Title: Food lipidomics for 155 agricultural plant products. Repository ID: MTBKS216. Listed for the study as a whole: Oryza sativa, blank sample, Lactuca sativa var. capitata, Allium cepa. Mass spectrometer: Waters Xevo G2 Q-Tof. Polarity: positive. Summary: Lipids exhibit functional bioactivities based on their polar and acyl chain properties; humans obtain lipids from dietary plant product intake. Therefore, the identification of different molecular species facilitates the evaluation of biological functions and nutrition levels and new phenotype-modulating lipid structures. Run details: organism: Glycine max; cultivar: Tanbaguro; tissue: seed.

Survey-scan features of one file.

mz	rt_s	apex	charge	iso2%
987.871	563	8.9e2	-	-
851.772	565	6.4e2	-	-
924.732	565	5.9e2	-	-
1017.701	567	9.6e2	-	-
1002.878	569	1.6e3	-	-
929.160	569	1.3e3	-	-
399.340	569	8.5e2	-	-
686.677	571	1.8e3	-	-
279.159	571	1.1e3	-	-
690.507	571	1.0e3	1	-
693.620	571	8.7e2	-	-
427.377	573	1.1e3	-	-
227.128	573	9.3e2	-	-
169.085	573	6.7e2	-	-
928.264	573	5.6e2	-	-
190.958	575	1.3e3	-	-
392.283	575	1.2e3	-	-
962.868	577	7.1e2	-	-
211.131	577	5.9e2	-	-
207.162	577	5.6e2	-	-
949.862	579	1.9e3	-	-
1174.981	579	8.7e2	-	-
1035.939	584	2.0e3	-	-
995.706	584	1.8e3	-	-
961.872	584	1.3e3	-	-
903.933	584	6.2e2	-	-
933.739	586	5.8e2	-	-
988.886	588	1.3e3	-	-
932.063	588	9.6e2	-	-
850.796	590	8.5e2	-	-
715.513	590	7.8e2	-	-
151.098	590	7.6e2	-	-
1060.946	592	1.5e3	-	-
171.147	592	8.1e2	-	-
188.958	594	1.4e3	-	-
938.824	594	8.3e2	-	-
227.125	594	7.0e2	-	-
371.315	594	5.5e2	-	-
879.813	596	6.0e2	-	-
1087.955	598	9.8e2	-	-
1014.872	598	7.5e2	-	-
708.666	600	7.0e2	-	-
921.867	602	1.7e3	-	-
279.161	602	1.4e3	-	-
149.024	602	1.3e3	-	-
190.960	602	1.2e3	-	-
872.738	602	8.2e2	-	-
848.766	604	9.0e2	-	-
940.799	604	6.1e2	-	-
949.818	606	2.0e3	1	-
1176.994	606	5.7e2	-	-
1025.923	608	2.0e3	-	-
228.196	608	1.6e3	-	-
921.838	608	1.6e3	-	-
399.341	608	8.0e2	-	-
996.893	610	9.7e2	-	-
875.772	610	8.0e2	-	-
895.741	610	6.9e2	-	-
690.505	612	1.2e3	-	-
1063.953	612	8.9e2	-	-
1010.933	612	6.3e2	-	-
185.120	612	5.9e2	-	-
195.124	614	1.0e3	-	-
1007.905	614	7.7e2	-	-
696.667	614	7.6e2	-	-
954.792	616	1.7e3	1	-
237.169	616	8.1e2	-	-
934.109	618	8.9e2	-	-
1153.017	618	7.2e2	-	-
151.104	618	6.8e2	-	-
183.102	618	5.4e2	-	-
714.511	620	1.5e3	-	-
1008.903	620	1.2e3	-	-
690.492	620	9.4e2	-	-
1074.968	622	1.8e3	1	-
897.779	622	1.5e3	-	-
1074.926	622	1.2e3	-	-
1030.950	622	1.0e3	-	-
1088.990	622	9.3e2	-	-
966.833	622	6.1e2	-	-
956.838	622	5.6e2	-	-
1028.921	624	2.0e3	-	-
1030.907	624	1.5e3	-	-
904.839	624	1.3e3	-	-
895.761	624	9.3e2	-	-
193.144	624	7.2e2	-	-
427.378	626	1.6e3	-	-
1056.927	628	1.6e3	-	-
1041.941	628	9.5e2	-	-
183.104	628	6.4e2	-	-
715.524	628	6.0e2	-	-
193.148	628	5.8e2	-	-
1060.945	628	5.5e2	-	-
967.810	630	1.1e3	-	-
171.150	630	9.0e2	-	-
1102.987	630	7.3e2	-	-
985.633	630	6.9e2	-	-
1054.950	632	1.4e3	-	-
103.114	632	9.9e2	-	-
991.893	632	7.6e2	-	-
